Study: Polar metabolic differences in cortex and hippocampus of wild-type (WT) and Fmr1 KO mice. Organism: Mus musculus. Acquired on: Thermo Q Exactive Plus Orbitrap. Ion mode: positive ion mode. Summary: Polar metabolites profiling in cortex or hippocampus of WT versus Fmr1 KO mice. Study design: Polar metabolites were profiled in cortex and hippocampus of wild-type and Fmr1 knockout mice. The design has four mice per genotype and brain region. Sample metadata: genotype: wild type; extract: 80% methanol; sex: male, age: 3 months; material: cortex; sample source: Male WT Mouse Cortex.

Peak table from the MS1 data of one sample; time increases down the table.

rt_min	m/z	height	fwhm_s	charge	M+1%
9.52	631.092	1.0e5	9	-	-
9.52	353.114	8.4e4	13	-	-
9.52	205.086	7.9e4	32	-	-
9.54	220.004	3.4e5	20	-	-
9.54	427.031	6.7e4	9	-	-
9.57	235.092	3.1e5	20	-	-
9.57	422.978	1.2e5	12	-	-
9.57	589.029	1.2e5	7	-	-
9.57	823.594	9.0e4	12	-	-
9.57	394.112	7.8e4	6	-	-
9.57	187.071	6.0e4	13	-	-
9.59	384.115	1.5e5	39	-	-
9.59	120.966	1.4e5	25	-	-
9.59	241.049	1.1e5	19	-	-
9.59	212.085	9.6e4	43	-	-
9.59	233.067	8.3e4	9	-	-
9.59	132.089	8.1e4	40	-	-
9.59	308.073	8.0e4	22	-	-
9.59	828.757	7.6e4	13	-	-
9.62	338.076	5.2e5	14	-	-
9.62	465.078	1.1e5	14	-	-
9.64	384.150	2.4e5	17	-	-
9.64	305.098	1.0e5	13	-	-
9.64	142.032	8.6e4	10	-	-
9.64	212.106	7.3e4	14	-	-
9.64	230.102	7.2e4	9	-	-
9.64	213.160	7.1e4	30	-	-
9.64	308.110	6.2e4	13	-	-
9.66	144.102	3.7e5	29	-	-
9.66	299.970	1.7e5	14	-	-
9.66	545.987	1.5e5	13	-	-
9.66	276.084	1.4e5	13	-	-
9.69	502.945	1.9e5	12	-	-
9.69	221.077	1.6e5	16	-	-
9.69	293.098	8.9e4	20	-	-
9.71	305.134	1.1e5	20	-	-
9.71	241.155	6.0e4	13	-	-
9.74	459.903	3.4e5	12	-	-
9.74	379.936	1.1e5	12	-	-
9.76	146.980	3.5e5	13	-	-
9.76	256.928	2.5e5	20	-	-
9.76	203.007	1.2e5	26	-	-
9.76	109.029	1.1e5	16	-	-
9.76	481.884	6.6e4	6	-	-
9.78	285.121	4.1e5	30	-	-
9.78	248.088	1.3e5	19	-	-
9.78	158.951	9.2e4	14	-	-
9.81	416.860	4.2e5	13	-	-
9.81	216.087	3.4e5	22	-	-
9.81	336.894	2.4e5	19	-	-
9.81	306.095	9.3e4	19	-	-
9.81	219.098	8.8e4	22	-	-
9.83	268.103	2.3e5	23	-	-
9.83	335.074	2.0e5	17	-	-
9.83	438.842	1.4e5	12	-	-
9.83	171.100	7.1e4	13	-	-
9.83	193.134	6.1e4	14	-	-
9.83	184.181	5.9e4	9	-	-
9.88	89.060	7.9e4	36	-	-
9.88	177.958	7.1e4	22	-	-
9.90	151.097	1.5e5	163	-	-
9.90	329.074	1.1e5	22	-	-
9.90	772.790	1.0e5	19	-	-
9.93	132.102	1.5e5	146	-	-
9.95	437.133	4.8e5	24	-	-
9.95	828.589	2.5e5	23	-	-
9.98	710.650	2.8e5	14	-	-
9.98	107.049	1.4e5	145	-	-
9.98	131.118	1.1e5	133	-	-
9.98	219.005	9.5e4	14	-	-
9.98	213.094	8.6e4	13	-	-
10.00	562.155	2.7e5	17	-	-
10.00	124.059	1.9e5	163	-	-
10.00	689.048	1.7e5	19	-	-
10.00	243.026	1.5e5	39	-	-
10.00	303.047	1.5e5	20	-	-
10.00	144.138	8.1e4	19	-	-
10.02	316.079	5.2e5	16	-	-
10.02	529.970	2.5e5	20	-	-
10.02	360.088	1.6e5	14	-	-
10.02	152.071	1.2e5	19	-	-
10.02	746.218	9.5e4	13	-	-
10.05	104.097	3.3e5	14	-	-
10.05	104.117	2.8e5	14	-	-
10.05	194.085	2.3e5	123	-	-
10.07	828.089	4.0e5	24	-	-
10.07	106.114	2.1e5	19	-	-
10.07	191.066	1.8e5	20	-	-
10.07	200.184	1.5e5	149	-	-
10.07	654.061	1.5e5	20	-	-
10.07	239.149	1.3e5	139	-	-
10.07	244.066	1.2e5	13	-	-
10.10	422.036	4.4e5	20	-	-
10.10	828.255	4.1e5	40	-	-
10.10	176.038	2.7e5	17	-	-
10.10	702.539	2.1e5	13	-	-
10.10	884.681	1.7e5	14	-	-
10.10	988.702	1.5e5	9	-	-
10.10	198.097	1.0e5	13	-	-
10.12	710.507	4.6e5	29	-	-
10.12	827.753	1.6e5	58	1	81
10.12	122.071	1.6e5	40	-	-
10.12	148.097	9.5e4	10	-	-
10.14	709.648	5.0e5	43	-	-
10.14	122.081	2.7e5	130	-	-
10.14	933.887	2.2e5	20	-	-
10.17	372.545	1.6e5	21	-	-
10.17	274.014	1.1e5	11	-	-
10.19	584.089	2.7e5	19	-	-
10.19	104.113	2.2e5	20	-	-
10.19	344.057	1.8e5	24	-	-
10.19	237.164	1.3e5	139	-	-
10.19	182.084	1.0e5	14	-	-
10.19	452.151	9.3e4	9	-	-
10.21	827.921	4.0e5	50	2	81
10.21	744.082	2.9e5	24	-	-
10.21	988.468	2.9e5	10	-	-
10.21	621.945	1.7e5	33	-	-
10.21	509.155	1.2e5	20	-	-
10.21	269.211	1.1e5	74	-	-
10.21	104.089	8.3e4	7	-	-
10.24	735.848	2.5e5	10	-	-
10.24	933.830	1.3e5	13	-	-
10.24	214.099	1.1e5	48	-	-
10.26	621.067	4.4e5	19	-	-
10.26	727.123	3.5e5	16	-	-
10.26	104.118	3.4e5	16	-	-
10.26	735.896	1.1e5	9	-	-
10.29	408.161	3.1e5	26	-	-
10.29	265.112	2.5e5	37	-	-
10.29	205.118	1.7e5	14	-	-
10.29	346.126	1.2e5	16	-	-
10.29	116.107	9.0e4	68	-	-
10.29	284.961	7.1e4	9	-	-
10.31	386.047	4.5e5	19	-	-
10.31	328.083	4.2e5	26	-	-
10.31	621.820	3.7e5	29	-	-
10.31	668.155	2.0e5	19	-	-
10.31	280.162	1.2e5	75	-	-
10.31	475.203	1.1e5	17	-	-
10.33	442.042	1.4e5	19	-	-
10.33	136.039	1.1e5	16	-	-
10.33	427.095	1.1e5	16	-	-
10.36	884.631	1.3e5	17	-	-
10.36	284.053	9.0e4	25	-	-
10.36	392.166	8.5e4	10	-	-
10.36	171.100	7.7e4	63	-	-
10.38	243.074	3.6e5	22	-	-
10.38	241.082	2.4e5	24	-	-
10.38	127.039	1.3e5	16	-	-
10.38	375.114	9.9e4	19	-	-
10.38	125.071	8.8e4	29	-	-
10.41	158.045	4.4e5	22	-	-
10.41	269.077	3.2e5	24	-	-
10.41	537.099	1.3e5	23	-	-
10.41	404.203	1.0e5	17	-	-
10.41	278.063	8.9e4	16	-	-
10.41	184.181	8.7e4	51	-	-
10.41	145.097	8.4e4	22	-	-
10.41	107.071	7.8e4	31	-	-
10.41	132.089	7.5e4	70	-	-
10.43	187.000	2.2e5	20	-	-
10.43	202.180	1.8e5	177	-	-
10.43	140.995	1.2e5	17	-	-
10.43	262.040	9.6e4	26	-	-
10.43	109.029	7.1e4	7	-	-
10.43	484.276	6.7e4	7	-	-
10.45	263.087	3.9e5	26	-	-
10.45	75.100	2.1e5	160	-	-
10.45	988.879	1.6e5	22	-	-
10.45	404.025	1.2e5	15	-	-
10.45	689.048	1.2e5	12	-	-
10.45	179.126	8.0e4	41	-	-
10.45	208.982	7.5e4	15	-	-
10.48	206.152	9.9e4	17	-	-
10.50	283.019	3.1e5	25	-	-
10.50	172.170	7.4e4	55	-	-
10.53	284.197	1.7e5	70	-	-
10.53	128.071	1.1e5	108	-	-
10.53	117.103	6.9e4	47	-	-
10.55	291.082	1.5e5	16	-	-
10.55	284.961	7.6e4	39	-	-
10.58	190.107	1.6e5	128	-	-
10.58	336.140	1.4e5	17	-	-
10.58	262.139	1.2e5	17	-	-
10.58	290.146	1.2e5	13	-	-
10.58	279.093	1.1e5	54	-	-
10.58	150.027	1.0e5	86	-	-
10.58	142.948	8.7e4	39	-	-
10.58	313.064	7.6e4	7	-	-
10.58	212.106	6.5e4	13	-	-
10.58	105.074	6.4e4	17	-	-
10.58	178.035	6.2e4	25	-	-
10.60	103.956	7.4e4	32	-	-
10.62	667.083	9.8e4	17	-	-
10.65	98.097	7.9e4	57	-	-
10.67	377.001	1.9e5	20	-	-
10.67	213.160	7.8e4	39	-	-
10.67	131.163	7.2e4	29	-	-
10.67	400.077	6.8e4	13	-	-
